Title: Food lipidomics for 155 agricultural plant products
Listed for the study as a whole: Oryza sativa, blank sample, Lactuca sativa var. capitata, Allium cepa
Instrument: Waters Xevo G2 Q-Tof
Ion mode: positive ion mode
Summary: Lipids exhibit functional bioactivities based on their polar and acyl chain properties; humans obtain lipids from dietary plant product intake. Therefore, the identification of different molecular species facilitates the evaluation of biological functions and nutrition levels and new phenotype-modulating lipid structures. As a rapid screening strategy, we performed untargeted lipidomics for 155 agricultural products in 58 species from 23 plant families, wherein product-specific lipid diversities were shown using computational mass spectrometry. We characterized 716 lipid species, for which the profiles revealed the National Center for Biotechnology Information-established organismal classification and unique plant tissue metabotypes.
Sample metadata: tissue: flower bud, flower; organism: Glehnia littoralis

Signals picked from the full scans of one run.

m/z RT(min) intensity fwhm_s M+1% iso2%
149.025 1.29 5.4e3 9 9 -
203.035 1.33 1.4e5 9 12 2
339.159 1.33 7.7e4 9 23 3
137.134 1.33 6.9e4 9 10 -
356.185 1.33 2.5e4 8 26 -
243.066 1.33 1.2e4 7 16 -
219.176 1.33 8.2e3 10 20 -
229.052 1.33 7.1e3 7 - -
260.201 1.33 3.4e3 12 - -
397.212 1.33 2.9e3 6 - -
384.217 1.36 2.5e3 9 - -
369.170 1.38 4.2e3 6 26 -
233.045 1.41 7.7e3 7 14 -
576.366 1.42 3.4e3 5 36 13
618.341 1.47 2.0e3 7 - -
383.186 1.48 2.6e3 5 31 -
318.300 1.51 2.9e3 5 - -
219.176 1.51 2.5e3 5 - -
337.237 1.53 6.4e3 5 19 -
233.045 1.55 2.2e3 5 - -
520.338 1.71 9.5e3 6 - -
521.342 1.72 3.1e3 5 - -
203.036 1.72 2.4e3 5 - -
487.295 1.79 5.9e3 4 42 -
545.352 1.79 2.1e3 4 - -
504.322 1.80 1.1e4 4 32 7
546.365 1.80 1.9e3 4 - -
179.036 1.82 4.4e3 5 12 -
203.180 1.89 4.0e4 5 18 -
221.191 1.89 1.8e4 5 20 -
119.087 1.89 7.3e3 5 10 -
496.338 1.91 6.6e3 7 - -
147.119 1.91 2.4e3 5 9 -
522.354 2.03 6.0e3 6 32 -
193.051 2.06 5.6e4 4 12 -
205.196 2.06 1.3e4 4 18 -
328.263 2.06 3.8e3 6 - -
268.206 2.08 6.6e4 5 21 2
227.181 2.08 1.2e4 5 - -
397.238 2.08 1.1e4 4 22 -
